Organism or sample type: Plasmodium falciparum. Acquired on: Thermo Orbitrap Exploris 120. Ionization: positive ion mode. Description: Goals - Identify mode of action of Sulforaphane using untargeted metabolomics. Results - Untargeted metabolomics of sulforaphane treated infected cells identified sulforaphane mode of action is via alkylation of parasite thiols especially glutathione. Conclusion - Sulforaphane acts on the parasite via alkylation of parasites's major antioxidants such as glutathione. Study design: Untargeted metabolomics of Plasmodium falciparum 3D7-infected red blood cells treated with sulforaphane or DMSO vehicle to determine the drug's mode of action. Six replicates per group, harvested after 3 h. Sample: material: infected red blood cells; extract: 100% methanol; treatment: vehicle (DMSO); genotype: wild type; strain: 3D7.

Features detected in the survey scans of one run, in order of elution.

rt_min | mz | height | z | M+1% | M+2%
2.76 | 664.238 | 1.6e6 | - | - | -
2.76 | 664.511 | 1.4e6 | - | - | -
2.76 | 768.589 | 1.3e6 | 3 | 102 | -
2.76 | 835.271 | 1.2e6 | - | - | -
2.78 | 624.487 | 2.0e6 | - | - | -
2.78 | 729.681 | 2.0e6 | - | - | -
2.78 | 752.849 | 1.9e6 | - | - | -
2.78 | 656.081 | 1.8e6 | - | - | -
2.78 | 706.845 | 1.6e6 | - | - | -
2.78 | 636.959 | 1.6e6 | - | - | -
2.78 | 644.135 | 1.4e6 | - | - | -
2.78 | 759.254 | 1.4e6 | - | - | -
2.78 | 824.139 | 1.2e6 | - | - | -
2.78 | 711.548 | 1.1e6 | - | - | -
2.78 | 665.753 | 1.1e6 | - | - | -
2.79 | 648.502 | 2.3e6 | - | - | -
2.79 | 780.364 | 1.8e6 | - | - | -
2.79 | 714.200 | 1.1e6 | - | - | -
2.81 | 702.543 | 2.5e6 | - | - | -
2.81 | 734.684 | 2.5e6 | - | - | -
2.81 | 624.396 | 2.3e6 | - | - | -
2.81 | 739.465 | 2.3e6 | - | - | -
2.81 | 729.569 | 1.8e6 | - | - | -
2.81 | 711.348 | 1.6e6 | - | - | -
2.81 | 758.524 | 1.5e6 | 2 | 83 | -
2.81 | 813.259 | 1.5e6 | - | - | -
2.81 | 818.762 | 1.3e6 | - | - | -
2.81 | 767.563 | 1.2e6 | - | - | -
2.81 | 704.999 | 1.2e6 | - | - | -
2.81 | 743.578 | 1.1e6 | - | - | -
2.81 | 614.289 | 8.2e5 | - | - | -
2.82 | 640.405 | 2.4e6 | - | - | -
2.82 | 640.497 | 2.3e6 | - | - | -
2.82 | 702.643 | 2.2e6 | - | - | -
2.82 | 668.240 | 2.2e6 | - | - | -
2.82 | 700.776 | 1.4e6 | - | - | -
2.82 | 695.884 | 1.3e6 | - | - | -
2.82 | 799.604 | 1.3e6 | - | - | -
2.82 | 807.628 | 1.3e6 | - | - | -
2.82 | 749.136 | 1.2e6 | - | - | -
